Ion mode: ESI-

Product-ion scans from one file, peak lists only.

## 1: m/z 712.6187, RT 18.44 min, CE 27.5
61.9883 100
63.9925 19
98.3345 10

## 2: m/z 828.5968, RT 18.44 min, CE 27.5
98.3352 28
112.9856 100

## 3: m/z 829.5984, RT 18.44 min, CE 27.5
98.3369 33
112.9856 100

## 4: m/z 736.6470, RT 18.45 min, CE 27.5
89.0244 100
98.3343 9

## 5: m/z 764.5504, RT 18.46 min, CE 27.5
116.9286 100
255.2327 27

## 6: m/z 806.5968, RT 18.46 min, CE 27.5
100.9335 4
115.9207 100
116.9286 2
158.9754 55
255.2329 3

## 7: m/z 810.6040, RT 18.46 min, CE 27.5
115.9210 80
116.9211 85
117.9191 100
283.2643 57

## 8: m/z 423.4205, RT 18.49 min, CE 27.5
423.4206 100

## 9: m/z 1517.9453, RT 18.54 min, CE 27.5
152.9956 22
279.2329 100
1517.9551 41

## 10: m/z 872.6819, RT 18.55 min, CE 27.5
61.9883 37
98.3370 44
112.9857 100

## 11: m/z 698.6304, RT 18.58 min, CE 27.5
68.9321 100

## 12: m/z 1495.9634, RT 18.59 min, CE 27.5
152.9957 39
279.2327 100
280.2358 7
415.2243 13
695.4648 7
